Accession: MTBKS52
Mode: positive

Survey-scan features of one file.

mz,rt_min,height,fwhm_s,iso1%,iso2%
503.695,14.51,1.9e1,3,-,-
536.148,14.52,3.5e1,7,-,-
112.519,14.52,2.8e1,4,-,-
781.775,14.52,1.7e1,6,-,-
520.459,14.52,1.6e1,3,-,-
337.261,14.53,2.6e1,4,-,-
630.550,14.53,1.6e1,5,-,-
772.488,14.53,1.6e1,6,-,-
561.383,14.54,3.4e1,7,-,-
223.982,14.54,2.1e1,9,-,-
780.280,14.54,1.8e1,4,-,-
758.437,14.54,5.2e1,7,-,-
723.425,14.54,3.4e1,4,-,-
1019.379,14.54,2.5e1,6,-,-
271.591,14.54,2.4e1,10,-,-
641.085,14.54,2.3e1,4,-,-
758.449,14.55,5.5e1,4,76,-
534.462,14.55,1.8e1,7,-,-
540.163,14.57,7.5e1,3,-,-
140.999,14.57,4.4e1,9,-,-
243.879,14.57,3.0e1,4,-,-
284.907,14.57,2.1e1,6,-,-
601.373,14.57,1.6e1,3,-,-
781.251,14.57,1.5e1,7,-,-
580.172,14.58,3.0e1,4,-,-
969.491,14.58,2.9e1,15,-,-
949.472,14.58,2.0e1,3,-,-
511.684,14.58,1.7e1,5,-,-
582.188,14.58,1.6e1,6,-,-
682.085,14.58,1.5e1,9,-,-
143.963,14.59,6.2e1,13,-,-
270.591,14.59,3.5e1,5,-,-
548.486,14.59,2.1e1,5,-,-
337.255,14.59,1.5e1,4,-,-
314.264,14.60,8.9e1,4,-,-
508.463,14.60,2.9e1,4,-,-
562.494,14.60,1.8e1,4,-,-
989.463,14.60,4.5e1,6,49,-
291.601,14.61,3.2e1,8,-,-
417.214,14.61,2.8e1,3,-,-
633.354,14.61,1.8e1,4,-,-
510.470,14.61,1.8e1,4,-,-
313.897,14.62,1.7e1,9,-,-
643.075,14.62,1.5e1,5,-,-
607.120,14.63,1.8e1,4,-,-
302.968,14.64,7.0e1,20,-,-
1023.400,14.65,3.9e1,8,-,-
537.143,14.65,3.0e1,6,-,-
590.521,14.65,2.0e1,4,-,-
589.209,14.65,1.8e1,4,-,-
668.301,14.65,3.9e1,4,-,-
615.365,14.65,3.6e1,5,-,-
633.362,14.65,2.9e1,7,-,-
482.456,14.65,2.6e1,3,-,-
115.970,14.65,2.6e1,21,-,-
494.446,14.65,2.0e1,6,-,-
624.285,14.65,1.7e1,5,-,-
498.459,14.65,1.6e1,5,-,-
737.320,14.66,8.1e1,4,74,34
969.470,14.66,3.7e1,3,-,-
724.316,14.66,3.5e1,4,-,-
388.117,14.66,3.2e1,3,-,-
691.378,14.66,2.8e1,9,-,-
588.201,14.66,2.1e1,3,-,-
387.119,14.66,1.6e1,3,-,-
599.374,14.67,4.1e1,5,-,-
497.290,14.67,3.4e1,5,-,-
508.237,14.68,5.6e1,11,-,-
617.367,14.68,5.3e1,8,-,-
497.280,14.68,4.2e1,8,-,-
186.980,14.68,3.6e1,7,-,-
145.957,14.68,3.0e1,21,-,-
592.532,14.68,1.9e1,9,-,-
578.523,14.68,1.6e1,5,-,-
184.983,14.69,6.7e1,20,-,-
599.364,14.69,5.0e1,4,-,-
542.171,14.69,4.5e1,7,-,-
182.963,14.69,4.4e1,11,-,-
383.163,14.69,3.7e1,4,-,-
600.375,14.69,3.6e1,5,-,-
494.437,14.69,2.7e1,6,-,-
223.987,14.69,2.6e1,9,-,-
624.271,14.69,2.2e1,6,-,-
576.518,14.69,1.6e1,4,-,-
466.234,14.70,8.0e1,6,-,-
468.249,14.71,2.9e1,5,-,-
512.212,14.71,2.2e1,4,-,-
510.478,14.71,2.1e1,3,-,-
522.465,14.71,2.1e1,8,-,-
144.989,14.71,1.9e1,8,-,-
486.273,14.71,2.7e1,10,-,-
269.071,14.71,2.5e1,3,-,-
568.539,14.71,1.9e1,4,-,-
468.425,14.72,1.8e1,6,-,-
113.967,14.72,1.8e1,7,-,-
302.965,14.73,7.8e1,12,-,-
449.241,14.73,7.3e1,13,-,-
970.486,14.73,2.0e1,7,-,-
498.469,14.73,1.5e1,4,-,-
291.603,14.74,2.9e1,6,-,-
